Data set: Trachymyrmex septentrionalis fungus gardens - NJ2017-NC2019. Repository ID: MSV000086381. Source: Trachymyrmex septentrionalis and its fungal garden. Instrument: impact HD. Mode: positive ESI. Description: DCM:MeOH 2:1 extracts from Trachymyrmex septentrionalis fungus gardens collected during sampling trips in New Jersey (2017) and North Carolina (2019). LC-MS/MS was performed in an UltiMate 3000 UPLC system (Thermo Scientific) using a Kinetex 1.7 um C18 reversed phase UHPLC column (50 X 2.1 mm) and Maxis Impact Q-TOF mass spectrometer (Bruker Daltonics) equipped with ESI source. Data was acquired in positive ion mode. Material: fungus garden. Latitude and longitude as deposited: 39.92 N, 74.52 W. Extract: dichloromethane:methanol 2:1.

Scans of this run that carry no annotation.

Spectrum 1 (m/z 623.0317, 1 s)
data = {289.932: 7, 290.916: 4, 331.944: 12, 351.951: 8, 373.958: 4, 393.964: 23, 413.970: 12, 415.965: 13, 455.982: 19, 457.980: 6, 475.990: 22, 477.985: 38, 540.004: 98, 541.008: 13, 558.016: 30, 623.033: 100}

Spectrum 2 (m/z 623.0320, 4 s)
data = {289.932: 6, 291.927: 5, 329.948: 4, 331.945: 10, 351.952: 7, 353.949: 4, 373.957: 4, 393.963: 20, 413.970: 12, 415.966: 12, 455.983: 20, 457.979: 6, 475.989: 19, 477.986: 36, 540.004: 100, 541.008: 9, 558.014: 30, 623.032: 100}

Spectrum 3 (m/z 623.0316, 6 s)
data = {289.931: 5, 290.914: 4, 329.948: 4, 331.945: 11, 351.951: 6, 353.946: 4, 393.964: 19, 413.970: 11, 415.966: 13, 455.983: 16, 457.978: 5, 475.988: 17, 477.986: 37, 540.004: 87, 541.008: 10, 558.016: 28, 623.032: 100}

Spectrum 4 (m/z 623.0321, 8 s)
data = {287.936: 4, 289.931: 5, 290.915: 4, 331.944: 9, 351.951: 8, 353.947: 4, 393.963: 21, 395.961: 4, 413.972: 13, 415.967: 11, 455.983: 16, 457.978: 6, 475.989: 21, 477.985: 37, 540.004: 84, 541.008: 7, 558.015: 29, 623.031: 100}

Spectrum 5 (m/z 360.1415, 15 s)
data = {69.000: 5, 81.002: 6, 84.998: 100, 86.001: 6, 91.010: 4, 97.000: 34, 99.016: 7, 109.001: 20, 115.013: 11, 127.014: 67, 128.018: 5, 145.026: 80, 146.030: 5, 162.055: 4, 163.039: 22, 205.051: 7}

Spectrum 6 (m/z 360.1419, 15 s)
data = {69.000: 7, 81.002: 7, 84.998: 100, 87.014: 4, 91.009: 7, 97.000: 37, 99.015: 11, 109.001: 23, 115.012: 10, 127.014: 61, 145.026: 71, 163.039: 16}

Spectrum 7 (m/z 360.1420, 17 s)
data = {69.000: 7, 81.003: 8, 84.998: 100, 87.014: 5, 96.999: 27, 99.015: 13, 109.002: 19, 115.012: 8, 127.014: 53, 145.027: 51, 146.031: 6, 163.040: 10}

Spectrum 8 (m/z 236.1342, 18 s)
data = {79.020: 4, 81.001: 3, 84.012: 11, 84.997: 5, 98.947: 7, 107.057: 3, 109.000: 3, 118.060: 10, 128.048: 3, 130.025: 3, 130.980: 3, 131.048: 3, 138.031: 4, 139.013: 6, 146.070: 3, 146.974: 3, 192.085: 3, 236.135: 100}

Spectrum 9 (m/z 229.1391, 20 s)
data = {70.032: 12, 79.023: 5, 97.036: 6, 98.030: 7, 98.946: 5, 112.023: 5, 114.028: 12, 114.066: 9, 124.049: 7, 138.032: 10, 141.042: 6, 142.063: 82, 152.047: 10, 154.024: 5, 170.060: 7, 227.086: 6, 229.140: 100}

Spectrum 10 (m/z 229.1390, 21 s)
data = {70.032: 14, 84.051: 7, 96.052: 9, 114.028: 15, 114.065: 5, 138.032: 6, 142.063: 100, 229.138: 100}

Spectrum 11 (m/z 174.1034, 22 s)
data = {68.016: 7, 70.032: 15, 71.028: 73, 82.033: 5, 83.030: 6, 86.030: 31, 87.014: 100, 96.052: 7, 96.999: 7, 110.033: 6, 111.024: 5, 128.024: 7, 128.044: 7, 130.042: 12, 146.037: 16, 174.103: 89}

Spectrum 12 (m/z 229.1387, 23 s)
data = {70.032: 14, 84.050: 15, 96.052: 8, 98.032: 5, 112.053: 5, 137.034: 4, 142.063: 100, 143.061: 6, 152.051: 4, 170.057: 5, 229.138: 90}

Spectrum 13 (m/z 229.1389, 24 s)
data = {70.032: 18, 96.051: 6, 114.028: 7, 114.064: 6, 124.049: 9, 138.031: 5, 142.063: 96, 143.065: 8, 155.953: 4, 170.062: 6, 172.076: 5, 229.139: 100}

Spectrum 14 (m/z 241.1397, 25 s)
data = {84.014: 2, 84.049: 6, 98.068: 2, 119.059: 2, 120.020: 2, 128.048: 2, 128.083: 6, 133.037: 2, 144.077: 3, 163.976: 3, 168.079: 3, 196.078: 15, 197.109: 2, 204.050: 2, 213.149: 2, 241.140: 100}

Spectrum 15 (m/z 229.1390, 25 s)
data = {70.032: 25, 96.051: 8, 114.027: 7, 114.064: 6, 116.042: 5, 124.051: 8, 126.069: 6, 138.032: 4, 138.065: 4, 142.063: 100, 143.065: 8, 170.059: 5, 229.139: 83}

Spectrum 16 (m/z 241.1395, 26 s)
data = {84.050: 7, 116.042: 2, 119.058: 3, 128.080: 5, 168.081: 3, 176.022: 3, 196.078: 12, 197.085: 2, 213.143: 4, 224.997: 5, 225.985: 3, 241.139: 100}

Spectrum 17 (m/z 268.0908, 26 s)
data = {98.947: 5, 136.038: 100, 137.022: 10, 140.007: 5, 172.015: 4, 176.997: 14}

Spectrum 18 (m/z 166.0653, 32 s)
data = {77.007: 5, 91.026: 12, 93.040: 6, 103.026: 76, 104.028: 4, 120.055: 100, 121.060: 13}

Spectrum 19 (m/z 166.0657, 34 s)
data = {77.007: 5, 79.022: 4, 91.024: 5, 93.040: 5, 95.019: 9, 103.027: 88, 104.028: 5, 119.050: 4, 120.055: 100, 121.057: 11}

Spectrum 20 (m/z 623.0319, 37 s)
data = {269.923: 5, 289.932: 7, 291.928: 5, 331.945: 13, 351.953: 9, 353.947: 5, 373.958: 5, 393.963: 23, 413.971: 17, 415.965: 13, 455.982: 21, 457.979: 6, 475.989: 23, 477.985: 37, 540.004: 98, 541.006: 10, 558.015: 34, 623.031: 100}

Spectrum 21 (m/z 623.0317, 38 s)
data = {269.924: 5, 289.934: 6, 290.917: 4, 331.944: 11, 333.940: 4, 351.951: 9, 353.948: 6, 393.964: 19, 413.970: 12, 415.967: 12, 455.982: 18, 457.978: 4, 475.991: 19, 477.987: 37, 540.004: 100, 541.008: 10, 558.015: 32, 623.033: 98}

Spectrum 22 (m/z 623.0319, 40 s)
data = {125.966: 4, 287.935: 4, 289.932: 6, 290.915: 5, 331.944: 12, 351.952: 9, 353.947: 5, 393.964: 24, 413.970: 15, 415.966: 13, 455.984: 19, 457.981: 7, 475.990: 23, 477.985: 37, 540.004: 96, 541.007: 10, 558.015: 33, 623.032: 100}

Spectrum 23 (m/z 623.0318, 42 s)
data = {125.967: 5, 289.933: 7, 329.949: 5, 331.943: 11, 351.951: 10, 353.947: 5, 393.964: 22, 413.972: 16, 415.966: 14, 455.982: 20, 457.979: 6, 475.991: 22, 477.985: 36, 478.984: 5, 540.004: 94, 541.006: 10, 558.015: 35, 623.032: 100}

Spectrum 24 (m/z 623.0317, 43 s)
data = {269.924: 5, 289.931: 7, 329.949: 5, 331.945: 15, 351.950: 11, 353.947: 5, 393.964: 24, 395.959: 5, 413.971: 14, 415.967: 16, 455.983: 22, 457.981: 6, 475.991: 26, 477.986: 37, 540.004: 100, 541.006: 12, 558.015: 33, 623.032: 99}

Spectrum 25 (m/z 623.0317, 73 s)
data = {269.923: 5, 289.932: 7, 290.915: 5, 311.938: 5, 331.945: 12, 351.950: 9, 393.964: 22, 395.959: 5, 413.971: 16, 415.967: 12, 455.983: 18, 457.978: 7, 475.990: 19, 477.986: 36, 540.004: 96, 541.008: 9, 558.015: 32, 623.032: 100}

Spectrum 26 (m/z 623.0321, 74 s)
data = {269.924: 4, 289.933: 7, 290.915: 5, 331.944: 13, 333.940: 5, 351.951: 9, 373.957: 5, 393.963: 23, 413.972: 14, 415.966: 15, 455.983: 20, 457.979: 8, 475.990: 23, 477.985: 36, 540.004: 93, 541.006: 10, 558.015: 34, 623.032: 100}

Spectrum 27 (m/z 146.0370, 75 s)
data = {77.007: 6, 91.024: 18, 95.020: 3, 104.022: 5, 105.016: 2, 116.022: 1, 117.031: 9, 118.038: 10, 128.024: 6, 146.037: 100}

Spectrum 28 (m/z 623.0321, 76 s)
data = {269.923: 5, 289.931: 7, 331.945: 11, 333.941: 5, 351.951: 9, 353.947: 4, 373.957: 5, 393.964: 23, 413.971: 15, 415.965: 12, 455.983: 19, 457.976: 7, 475.989: 21, 477.985: 38, 540.004: 99, 541.008: 10, 558.015: 33, 623.032: 100}

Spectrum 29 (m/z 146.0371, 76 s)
data = {77.006: 3, 89.008: 1, 91.024: 14, 94.034: 1, 104.022: 8, 105.026: 1, 116.024: 1, 117.030: 12, 118.039: 8, 119.043: 2, 128.025: 8, 129.020: 1, 146.037: 100}

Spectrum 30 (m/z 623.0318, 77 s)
data = {125.966: 5, 269.925: 5, 289.932: 7, 290.918: 5, 331.945: 12, 351.953: 11, 373.956: 5, 393.964: 22, 413.971: 14, 415.967: 13, 455.983: 20, 457.979: 6, 475.990: 22, 477.986: 39, 540.004: 99, 541.005: 9, 558.015: 34, 623.032: 100}

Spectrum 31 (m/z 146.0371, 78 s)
data = {77.007: 4, 91.024: 13, 92.021: 1, 94.036: 2, 103.026: 1, 104.023: 5, 105.016: 1, 117.031: 8, 118.039: 11, 128.024: 9, 129.022: 1, 146.037: 100}

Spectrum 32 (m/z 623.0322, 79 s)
data = {269.924: 4, 289.931: 5, 290.916: 4, 331.945: 12, 333.939: 4, 351.952: 9, 353.947: 4, 393.964: 21, 413.971: 13, 415.966: 10, 455.984: 19, 457.981: 6, 475.990: 21, 477.986: 36, 540.004: 91, 541.007: 9, 558.016: 29, 623.031: 100}

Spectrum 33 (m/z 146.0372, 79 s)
data = {77.007: 4, 91.024: 10, 95.021: 2, 104.021: 7, 105.005: 1, 105.019: 1, 117.031: 11, 118.039: 12, 119.040: 1, 128.025: 7, 129.024: 2, 146.037: 100}

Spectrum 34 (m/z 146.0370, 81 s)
data = {77.008: 3, 90.018: 1, 91.025: 15, 94.037: 1, 95.020: 1, 104.022: 7, 105.008: 1, 117.031: 11, 118.039: 10, 128.024: 4, 146.037: 100}

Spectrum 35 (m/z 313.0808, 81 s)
data = {121.003: 100, 122.007: 11, 139.016: 10}

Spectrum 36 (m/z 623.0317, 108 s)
data = {269.924: 6, 289.931: 7, 290.916: 5, 331.945: 11, 333.940: 5, 351.952: 7, 353.949: 5, 393.965: 23, 413.971: 14, 415.967: 13, 455.983: 21, 457.979: 6, 475.990: 21, 477.986: 36, 540.004: 91, 541.008: 10, 558.016: 32, 623.032: 100}

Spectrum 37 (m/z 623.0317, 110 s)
data = {289.932: 7, 291.928: 4, 331.944: 12, 351.953: 8, 353.949: 5, 373.955: 5, 393.965: 22, 413.971: 16, 415.967: 13, 455.981: 19, 457.980: 6, 475.989: 20, 477.984: 39, 478.982: 4, 540.004: 96, 541.008: 10, 558.016: 31, 623.031: 100}

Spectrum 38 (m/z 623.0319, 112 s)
data = {274.919: 4, 289.932: 6, 290.916: 4, 291.927: 5, 331.945: 11, 351.952: 8, 393.965: 18, 413.971: 13, 415.968: 12, 455.983: 17, 457.976: 7, 475.991: 21, 477.986: 37, 478.983: 4, 540.004: 88, 541.006: 10, 558.016: 27, 623.031: 100}

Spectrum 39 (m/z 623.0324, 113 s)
data = {287.937: 4, 289.932: 8, 290.915: 5, 331.944: 12, 351.951: 8, 353.946: 4, 373.958: 5, 393.964: 27, 413.971: 17, 415.967: 16, 455.984: 20, 457.978: 6, 475.991: 24, 477.986: 39, 540.004: 100, 541.007: 10, 558.016: 33, 623.031: 98}

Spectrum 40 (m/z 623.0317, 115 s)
data = {289.931: 6, 291.927: 5, 329.947: 4, 331.944: 11, 351.952: 9, 353.948: 5, 393.963: 22, 395.963: 4, 413.970: 14, 415.967: 14, 455.982: 19, 457.977: 6, 475.990: 23, 477.986: 39, 540.004: 96, 541.006: 10, 558.014: 31, 623.032: 100}

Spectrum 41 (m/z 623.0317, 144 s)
data = {269.924: 4, 289.931: 6, 291.927: 4, 329.948: 4, 331.944: 12, 351.952: 10, 393.964: 21, 395.959: 4, 413.971: 15, 415.966: 12, 455.982: 17, 457.978: 6, 475.990: 21, 477.986: 36, 540.004: 97, 541.007: 10, 558.014: 29, 623.032: 100}

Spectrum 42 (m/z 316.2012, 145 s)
data = {81.038: 16, 84.051: 10, 95.057: 5, 102.063: 100, 115.013: 16, 123.091: 38, 128.082: 18, 131.062: 4, 316.201: 14}

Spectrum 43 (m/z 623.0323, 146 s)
data = {125.966: 5, 287.936: 4, 289.932: 7, 329.948: 5, 331.943: 11, 351.951: 10, 353.948: 5, 393.964: 25, 413.971: 14, 415.966: 14, 455.985: 18, 457.980: 6, 475.988: 22, 477.986: 40, 540.004: 97, 541.006: 10, 558.016: 30, 623.032: 100}

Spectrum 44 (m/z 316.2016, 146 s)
data = {81.039: 9, 84.051: 6, 102.064: 100, 103.067: 10, 108.053: 5, 115.013: 14, 123.091: 38, 124.095: 9, 128.083: 12, 205.069: 5, 316.202: 14}

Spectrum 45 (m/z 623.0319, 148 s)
data = {269.924: 5, 287.934: 5, 289.932: 6, 331.945: 12, 351.951: 8, 353.947: 5, 373.958: 5, 393.964: 23, 413.971: 16, 415.966: 14, 455.982: 19, 457.979: 6, 475.990: 23, 477.987: 37, 540.005: 91, 541.007: 10, 558.016: 29, 623.033: 100}

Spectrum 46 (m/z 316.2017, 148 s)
data = {81.038: 11, 102.063: 100, 115.013: 10, 123.091: 30, 128.080: 9, 159.056: 5, 316.203: 17}

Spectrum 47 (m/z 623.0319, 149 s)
data = {269.923: 4, 289.931: 8, 290.915: 5, 331.944: 13, 333.939: 4, 351.951: 8, 353.946: 4, 393.965: 24, 413.971: 14, 415.968: 13, 455.983: 21, 457.979: 6, 475.989: 21, 477.985: 36, 540.005: 99, 541.006: 10, 558.016: 33, 623.032: 100}

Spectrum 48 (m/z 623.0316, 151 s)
data = {269.924: 5, 289.931: 10, 291.929: 5, 329.948: 4, 331.945: 14, 351.952: 10, 353.946: 5, 393.964: 24, 413.971: 15, 415.966: 16, 455.982: 21, 457.979: 5, 475.989: 24, 477.986: 37, 540.005: 97, 541.007: 11, 558.014: 31, 623.031: 100}

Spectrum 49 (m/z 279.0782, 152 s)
data = {92.020: 29, 95.030: 7, 108.017: 54, 122.046: 7, 124.061: 100, 125.063: 7, 155.989: 42, 156.994: 6, 186.014: 31, 204.026: 52, 205.027: 5, 213.096: 21, 279.079: 17}

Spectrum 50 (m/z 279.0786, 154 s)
data = {92.020: 24, 95.031: 5, 108.017: 64, 122.045: 7, 124.062: 100, 125.063: 5, 155.990: 43, 186.014: 27, 204.026: 55, 213.096: 21, 279.078: 12}

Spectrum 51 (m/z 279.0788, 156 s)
data = {92.020: 29, 95.031: 4, 108.017: 65, 109.021: 4, 122.046: 10, 124.062: 100, 125.046: 4, 125.064: 6, 155.989: 43, 186.014: 26, 204.026: 53, 213.096: 19, 279.077: 11}

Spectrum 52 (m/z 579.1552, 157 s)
data = {281.124: 14, 299.134: 7, 301.062: 100, 301.118: 5, 302.067: 14, 303.062: 5, 305.125: 4, 307.105: 10, 307.147: 4, 323.100: 5, 323.138: 8, 325.154: 6, 339.133: 4}

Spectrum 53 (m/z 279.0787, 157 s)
data = {92.020: 28, 108.017: 66, 109.020: 4, 122.046: 12, 124.062: 100, 125.065: 6, 155.990: 45, 186.014: 28, 204.026: 55, 213.096: 21, 279.078: 11}

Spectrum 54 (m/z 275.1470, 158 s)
data = {83.055: 23, 85.008: 17, 91.025: 13, 92.020: 26, 93.040: 12, 95.056: 17, 108.017: 79, 111.054: 11, 119.059: 18, 124.061: 100, 137.074: 15, 154.101: 14, 155.991: 26, 182.097: 21, 186.014: 10, 204.027: 35, 213.094: 16, 275.146: 11}

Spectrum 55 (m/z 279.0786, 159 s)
data = {65.006: 5, 92.020: 24, 95.032: 7, 108.017: 57, 110.033: 5, 120.055: 5, 122.046: 8, 124.061: 100, 125.065: 5, 155.990: 37, 186.013: 20, 204.026: 44, 213.097: 19, 279.078: 7}

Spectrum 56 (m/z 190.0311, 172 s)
data = {89.008: 13, 116.022: 48, 117.027: 4, 128.023: 26, 132.018: 6, 144.021: 62, 172.019: 100, 173.022: 10, 178.007: 4, 190.031: 77}

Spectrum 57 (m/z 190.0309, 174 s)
data = {89.007: 6, 105.044: 5, 116.023: 48, 117.025: 5, 128.026: 22, 129.043: 6, 144.021: 56, 145.023: 5, 172.019: 100, 173.022: 6, 190.030: 79}

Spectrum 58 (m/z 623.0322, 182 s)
data = {287.937: 5, 289.930: 8, 331.945: 13, 351.952: 9, 353.947: 5, 393.964: 21, 395.962: 5, 413.972: 13, 415.966: 14, 455.983: 20, 457.979: 8, 475.989: 23, 477.986: 39, 478.984: 5, 540.005: 92, 541.007: 10, 558.015: 32, 623.032: 100}

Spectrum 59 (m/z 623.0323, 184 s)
data = {289.932: 6, 290.917: 5, 331.943: 11, 351.952: 10, 353.946: 6, 355.165: 7, 373.958: 6, 393.965: 22, 413.972: 17, 415.966: 14, 455.983: 18, 457.980: 6, 475.990: 21, 477.985: 37, 540.004: 98, 541.007: 10, 558.015: 32, 623.032: 100}

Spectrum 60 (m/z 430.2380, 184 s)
data = {99.015: 5, 102.063: 6, 115.013: 9, 123.091: 16, 159.044: 35, 216.106: 100, 217.109: 12, 242.125: 5, 430.240: 9}

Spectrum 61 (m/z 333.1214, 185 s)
data = {153.104: 6, 207.082: 100, 208.086: 7, 298.169: 16, 333.120: 21}

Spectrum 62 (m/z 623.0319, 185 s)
data = {207.081: 5, 289.931: 7, 331.945: 8, 333.123: 9, 333.941: 4, 351.952: 9, 393.964: 22, 413.972: 12, 415.967: 12, 455.984: 17, 457.979: 5, 475.991: 19, 477.986: 37, 478.987: 4, 540.004: 89, 541.006: 10, 558.015: 28, 623.031: 100}

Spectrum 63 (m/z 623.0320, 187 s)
data = {207.082: 7, 289.931: 5, 291.926: 4, 331.943: 9, 333.122: 11, 351.953: 7, 373.955: 4, 393.964: 18, 413.972: 13, 415.968: 10, 455.984: 14, 457.979: 6, 475.991: 19, 477.985: 32, 540.003: 90, 541.010: 8, 558.015: 28, 623.032: 100}

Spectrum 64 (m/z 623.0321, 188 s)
data = {269.922: 6, 289.931: 7, 291.927: 5, 331.945: 11, 351.952: 10, 373.958: 6, 393.964: 24, 413.970: 14, 415.967: 15, 455.983: 17, 457.979: 6, 475.989: 20, 477.985: 34, 478.984: 5, 540.004: 96, 541.007: 10, 558.014: 31, 623.031: 100}

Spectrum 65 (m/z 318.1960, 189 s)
data = {300.185: 100, 301.189: 20, 318.196: 11}

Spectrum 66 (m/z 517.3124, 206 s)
data = {119.060: 29, 121.074: 26, 133.078: 23, 145.078: 32, 157.080: 25, 159.096: 45, 161.075: 25, 163.091: 26, 171.096: 25, 173.113: 43, 187.129: 35, 203.125: 30, 231.120: 26, 437.302: 25, 481.294: 24, 499.304: 28, 515.294: 62, 517.314: 100}

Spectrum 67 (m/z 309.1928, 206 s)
data = {91.025: 8, 93.041: 11, 95.055: 7, 107.059: 7, 119.059: 8, 121.039: 8, 131.061: 9, 133.077: 8, 137.036: 6, 143.064: 9, 157.080: 6, 159.095: 11, 182.067: 8, 183.096: 6, 193.034: 7, 293.153: 10, 307.144: 6, 309.193: 100}

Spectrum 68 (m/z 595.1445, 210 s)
data = {119.023: 7, 147.021: 100, 148.025: 10, 287.043: 38, 288.047: 7, 291.075: 5}

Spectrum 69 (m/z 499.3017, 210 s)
data = {107.058: 66, 119.059: 64, 121.075: 55, 133.077: 53, 145.078: 60, 147.094: 49, 159.095: 100, 161.112: 52, 173.111: 96, 185.114: 55, 187.093: 54, 187.129: 47, 201.145: 53, 217.106: 47, 219.158: 54, 233.103: 50, 497.283: 49, 499.294: 70}

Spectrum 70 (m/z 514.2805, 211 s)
data = {105.041: 51, 107.058: 37, 121.075: 43, 133.077: 51, 145.078: 39, 159.095: 60, 161.076: 37, 171.096: 40, 173.112: 61, 185.113: 33, 187.093: 40, 187.128: 38, 201.110: 38, 259.122: 45, 335.225: 54, 453.257: 37, 511.298: 100, 512.285: 49}

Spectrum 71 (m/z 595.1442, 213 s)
data = {119.024: 8, 147.021: 100, 148.025: 13, 287.043: 47, 288.047: 8}

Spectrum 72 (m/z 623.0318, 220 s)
data = {287.935: 4, 289.932: 6, 291.926: 4, 331.943: 10, 351.951: 7, 373.956: 5, 393.964: 21, 395.961: 4, 413.972: 12, 415.966: 12, 455.982: 17, 457.979: 6, 475.990: 19, 477.986: 36, 540.004: 92, 541.006: 10, 558.016: 32, 623.032: 100}

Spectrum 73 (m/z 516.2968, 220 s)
data = {119.059: 30, 133.076: 30, 159.096: 50, 161.110: 31, 173.112: 49, 175.128: 39, 185.113: 31, 187.129: 53, 203.125: 40, 208.046: 100, 231.122: 30, 233.136: 41, 337.243: 53, 462.262: 57, 473.320: 37, 481.289: 37, 513.312: 65, 514.317: 41}

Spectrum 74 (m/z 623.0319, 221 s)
data = {289.932: 5, 290.917: 4, 291.927: 4, 331.945: 8, 351.951: 8, 353.948: 4, 393.964: 20, 413.972: 13, 415.966: 11, 455.983: 19, 457.978: 5, 475.991: 19, 477.986: 33, 478.988: 4, 540.004: 88, 541.008: 9, 558.016: 29, 623.032: 100}
